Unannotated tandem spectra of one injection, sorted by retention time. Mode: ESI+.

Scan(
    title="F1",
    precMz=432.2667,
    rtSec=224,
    ms2=[(86.1037, 0.448), (110.0777, 0.079), (120.0869, 0.118), (129.1056, 0.092), (130.0920, 0.139), (136.0817, 0.683), (137.0861, 0.075), (147.1190, 0.131), (159.0689, 0.075), (159.0968, 0.172), (170.0659, 0.072), (173.1351, 0.087), (187.1133, 0.221), (199.1861, 0.093), (215.1072, 0.161), (216.1277, 0.089), (228.0681, 1.000), (229.0710, 0.090), (229.1609, 0.086), (249.1631, 0.073), (251.1065, 0.117), (255.1176, 0.129), (260.2004, 0.131), (263.1439, 0.098), (273.1280, 0.406), (274.1277, 0.069), (279.1025, 0.337), (378.1689, 0.148)]
)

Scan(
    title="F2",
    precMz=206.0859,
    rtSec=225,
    ms2=[(118.0723, 0.039), (128.0560, 0.323), (132.0499, 0.149), (138.9680, 0.024), (146.0658, 1.000), (147.0688, 0.069), (156.9805, 0.030), (174.9890, 0.094), (184.9734, 0.023)]
)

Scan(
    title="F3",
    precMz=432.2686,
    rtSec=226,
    ms2=[(70.0737, 0.156), (72.0876, 0.136), (84.0882, 0.244), (86.1034, 0.564), (110.0768, 0.147), (120.0865, 0.264), (129.1078, 0.237), (130.0705, 0.150), (130.0910, 0.203), (136.0819, 0.617), (137.0838, 0.104), (147.1196, 0.263), (159.0974, 0.210), (165.0236, 0.118), (173.1376, 0.109), (187.1128, 0.296), (199.1850, 0.189), (215.1089, 0.217), (228.0673, 1.000), (229.1594, 0.219), (249.1630, 0.139), (251.1084, 0.160), (260.2042, 0.139), (263.1425, 0.123), (273.1251, 0.415), (274.1289, 0.119), (279.1011, 0.344), (378.1673, 0.127)]
)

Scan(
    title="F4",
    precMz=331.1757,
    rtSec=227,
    ms2=[(81.0786, 0.033), (105.0761, 0.043), (110.0775, 0.072), (120.0871, 0.075), (121.0711, 0.041), (131.0910, 0.034), (137.1025, 0.040), (145.1069, 0.038), (147.1219, 0.035), (155.0929, 0.060), (159.1230, 0.040), (173.1361, 0.050), (185.1312, 0.042), (195.1216, 0.034), (199.1133, 0.033), (211.1545, 0.051), (241.2006, 0.088), (243.0929, 0.044), (251.1818, 0.093), (259.1551, 1.000), (259.2087, 0.059), (260.1621, 0.103), (261.1608, 0.038), (269.1913, 0.137), (280.0544, 0.044), (287.2058, 0.104), (329.1374, 0.032), (331.1766, 0.944)]
)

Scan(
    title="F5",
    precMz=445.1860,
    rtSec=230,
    ms2=[(72.0886, 0.060), (86.1041, 0.398), (107.0553, 0.084), (110.0781, 0.128), (120.0884, 0.175), (130.0713, 0.072), (132.0866, 0.059), (132.1071, 0.055), (136.0811, 0.324), (159.0975, 0.165), (170.0656, 0.082), (171.1536, 0.106), (173.1338, 0.162), (180.0535, 0.065), (185.1696, 0.150), (199.1501, 0.065), (199.1861, 0.062), (205.1384, 0.065), (206.1214, 0.375), (207.1234, 0.071), (229.1579, 0.067), (263.1431, 0.107), (277.1957, 0.066), (377.2213, 0.188), (425.2446, 0.052), (442.2711, 0.071), (443.2160, 0.091), (445.1863, 1.000)]
)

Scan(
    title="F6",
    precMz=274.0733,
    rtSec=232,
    ms2=[(98.9831, 0.050), (108.0532, 0.039), (130.0697, 0.090), (137.0650, 0.112), (156.0825, 0.048), (173.0609, 0.050), (183.0428, 0.040), (204.0562, 0.051), (208.0581, 0.040), (216.9456, 0.157), (227.0903, 0.053), (234.9563, 1.000), (235.9602, 0.071), (252.9665, 0.229), (254.2182, 0.058), (262.0872, 0.043), (272.2291, 0.055)]
)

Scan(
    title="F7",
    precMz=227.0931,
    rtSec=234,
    ms2=[(98.9802, 0.137), (107.0556, 0.923), (108.0595, 0.071), (119.0247, 0.084), (120.0613, 0.101), (122.0419, 0.186), (137.0347, 0.072), (137.0652, 1.000), (138.9708, 0.083), (156.9787, 0.118), (160.9968, 0.261), (167.0645, 0.374), (174.9889, 0.362), (179.0061, 0.368), (184.9759, 0.345), (185.0738, 0.231), (187.0802, 0.191), (188.0662, 0.115), (193.0226, 0.075), (197.0175, 0.491), (201.0482, 0.115), (205.0907, 0.149), (206.0719, 0.084), (211.0314, 0.104), (211.0793, 0.221), (215.0269, 0.298), (219.0578, 0.200), (227.0951, 0.100)]
)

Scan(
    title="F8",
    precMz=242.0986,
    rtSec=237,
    ms2=[(94.0485, 0.074), (107.0549, 0.037), (122.0420, 0.179), (137.0656, 1.000), (138.0693, 0.065), (150.0729, 0.072), (160.9974, 0.225), (162.0008, 0.026), (165.0406, 0.028), (174.0489, 0.049), (179.0073, 0.359), (180.0101, 0.041), (187.0815, 0.042), (192.0165, 0.033), (193.0213, 0.041), (197.0175, 0.458), (198.0219, 0.043), (205.0902, 0.062), (210.0249, 0.032), (211.0338, 0.048), (211.0780, 0.064), (215.0275, 0.342), (216.0348, 0.039), (228.0325, 0.035), (229.0446, 0.059), (229.0910, 0.125), (239.0262, 0.028), (242.1002, 0.055)]
)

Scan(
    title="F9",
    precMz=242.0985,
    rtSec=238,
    ms2=[(94.0489, 0.102), (107.0548, 0.028), (122.0420, 0.126), (135.0486, 0.036), (137.0655, 1.000), (138.0695, 0.098), (150.0728, 0.076), (160.9960, 0.208), (162.0027, 0.025), (174.0502, 0.052), (179.0065, 0.271), (180.0103, 0.026), (187.0823, 0.051), (188.0655, 0.033), (193.0222, 0.051), (197.0168, 0.411), (198.0221, 0.051), (205.0913, 0.071), (210.0245, 0.029), (211.0324, 0.060), (211.0808, 0.065), (215.0279, 0.327), (216.0306, 0.043), (228.0348, 0.046), (229.0490, 0.037), (229.0897, 0.123), (233.0415, 0.033), (242.0972, 0.027)]
)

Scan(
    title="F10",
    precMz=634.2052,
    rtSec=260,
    ms2=[(345.1485, 0.069), (500.2189, 0.025), (518.2272, 0.034), (522.2502, 0.036), (534.2214, 0.066), (535.2253, 0.025), (536.2379, 1.000), (537.2411, 0.352), (538.2406, 0.093), (539.2391, 0.023), (540.2341, 0.022), (554.2463, 0.120), (555.2509, 0.025)]
)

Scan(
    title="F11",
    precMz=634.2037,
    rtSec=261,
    ms2=[(345.1497, 0.095), (500.2144, 0.023), (518.2260, 0.022), (522.2460, 0.040), (534.2221, 0.068), (536.2370, 1.000), (537.2396, 0.335), (538.2387, 0.075), (540.2361, 0.021), (554.2471, 0.116), (555.2479, 0.034)]
)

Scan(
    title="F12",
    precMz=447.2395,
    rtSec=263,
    ms2=[(70.0731, 0.229), (72.0885, 0.078), (110.0776, 0.580), (137.0647, 0.615), (138.0685, 0.074), (159.0980, 0.157), (177.0607, 0.104), (179.0719, 0.106), (197.1122, 0.126), (207.1270, 0.075), (250.1478, 1.000), (251.1473, 0.096), (263.1442, 0.470), (264.1444, 0.085), (267.1745, 0.608), (268.1794, 0.132), (274.1343, 0.079), (279.1299, 0.070), (296.1531, 0.529), (297.1541, 0.121), (324.1483, 0.383), (325.1515, 0.116), (360.1915, 0.097), (369.0731, 0.085), (375.2019, 0.152), (397.2283, 0.091), (444.2997, 0.166), (445.2350, 0.139)]
)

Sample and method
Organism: Mus musculus
Acquired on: impact
Treatment: Trypanosoma cruzi infection (CL+Luc)
Latitude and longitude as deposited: 32.84 N, 117.26 W
Extract: 50% methanol
Health: Chagas disease (infected)
Time: day 3 post-infection
Method: LC-MS C18 positive ESI, maXis Impact
Material: feces
Infection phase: post
